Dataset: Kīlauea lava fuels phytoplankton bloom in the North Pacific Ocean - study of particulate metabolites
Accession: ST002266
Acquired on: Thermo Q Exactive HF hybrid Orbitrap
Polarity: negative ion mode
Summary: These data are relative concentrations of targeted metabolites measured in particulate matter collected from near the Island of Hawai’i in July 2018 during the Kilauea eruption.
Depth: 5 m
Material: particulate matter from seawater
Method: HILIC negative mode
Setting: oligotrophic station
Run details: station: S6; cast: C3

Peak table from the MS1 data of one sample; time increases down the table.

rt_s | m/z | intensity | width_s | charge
1261 | 250.963 | 7.1e4 | 10 | -
1262 | 192.972 | 3.0e5 | 249 | -
1263 | 87.008 | 8.7e4 | 34 | -
1264 | 214.081 | 3.2e5 | 24 | -
1265 | 81.045 | 3.4e5 | 6 | -
1265 | 163.062 | 3.2e5 | 6 | -
1265 | 134.035 | 3.2e5 | 7 | -
1265 | 95.024 | 2.8e5 | 5 | -
1265 | 120.056 | 2.5e5 | 7 | -
1265 | 143.107 | 2.2e5 | 66 | -
1265 | 98.024 | 2.0e5 | 22 | -
1265 | 82.040 | 2.0e5 | 8 | -
1265 | 130.040 | 1.9e5 | 17 | -
1265 | 123.055 | 1.2e5 | 23 | -
1266 | 61.027 | 1.6e5 | 13 | -
1266 | 212.834 | 8.5e4 | 94 | -
1266 | 60.978 | 7.6e4 | 6 | -
1266 | 117.928 | 6.7e4 | 7 | -
1268 | 60.957 | 1.9e5 | 36 | -
1268 | 150.950 | 7.1e4 | 36 | -
1268 | 211.282 | 6.9e4 | 16 | -
1269 | 136.979 | 9.7e4 | 27 | -
1269 | 234.948 | 9.3e4 | 11 | -
1269 | 95.979 | 1.2e5 | 18 | -
1269 | 61.004 | 9.0e4 | 10 | -
1269 | 171.138 | 8.1e4 | 35 | -
1270 | 60.967 | 1.5e5 | 28 | -
1270 | 270.066 | 1.2e5 | 15 | -
1270 | 249.971 | 1.1e5 | 23 | -
1270 | 101.023 | 1.1e5 | 71 | -
1270 | 212.872 | 6.4e4 | 12 | -
1271 | 213.074 | 2.6e5 | 9 | -
1271 | 61.017 | 1.9e5 | 29 | -
1271 | 75.008 | 1.8e5 | 20 | -
1271 | 161.979 | 1.7e5 | 34 | -
1274 | 214.081 | 3.0e5 | 19 | -
1274 | 61.009 | 1.1e5 | 25 | -
1275 | 60.871 | 2.9e5 | 9 | -
1276 | 91.029 | 3.5e5 | 6 | -
1276 | 118.040 | 2.4e5 | 6 | -
1276 | 105.045 | 1.5e5 | 23 | -
1276 | 60.974 | 9.7e4 | 14 | -
1277 | 227.737 | 1.5e5 | 19 | -
1277 | 89.023 | 9.4e4 | 17 | -
1277 | 111.019 | 7.8e4 | 11 | -
1277 | 237.125 | 7.5e4 | 10 | -
1277 | 117.018 | 6.4e4 | 19 | -
1277 | 129.055 | 5.8e4 | 11 | -
1278 | 61.036 | 1.6e5 | 21 | -
1278 | 250.923 | 4.7e4 | 5 | -
1280 | 61.002 | 1.5e5 | 6 | -
1280 | 60.947 | 1.8e5 | 13 | -
1280 | 73.028 | 1.8e5 | 33 | -
1280 | 108.936 | 7.4e4 | 16 | -
1280 | 157.012 | 7.0e4 | 10 | -
1281 | 149.962 | 1.9e5 | 84 | -
1281 | 355.882 | 8.2e4 | 8 | -
1281 | 76.997 | 7.9e4 | 5 | -
1283 | 117.928 | 6.8e4 | 16 | -
1284 | 136.948 | 1.3e5 | 12 | -
1284 | 120.056 | 1.3e5 | 9 | -
1284 | 193.973 | 9.5e4 | 12 | -
1284 | 171.067 | 8.3e4 | 10 | -
1285 | 103.988 | 2.3e5 | 61 | -
1285 | 60.957 | 1.6e5 | 9 | -
1285 | 136.051 | 1.6e5 | 20 | -
1285 | 111.936 | 1.4e5 | 16 | -
1285 | 123.055 | 1.1e5 | 10 | -
1285 | 234.947 | 7.5e4 | 12 | -
1285 | 99.925 | 7.1e4 | 7 | -
1287 | 109.941 | 3.4e5 | 17 | -
1287 | 228.070 | 1.2e5 | 19 | -
1287 | 313.398 | 6.9e4 | 6 | -
1288 | 61.009 | 8.7e4 | 8 | -
1288 | 138.913 | 7.6e4 | 7 | -
1289 | 171.138 | 7.7e4 | 9 | -
1289 | 129.091 | 7.7e4 | 5 | -
1289 | 129.055 | 5.6e4 | 5 | -
1290 | 184.937 | 2.3e5 | 17 | -
1290 | 186.933 | 9.5e4 | 17 | -
1290 | 85.028 | 6.3e4 | 6 | -
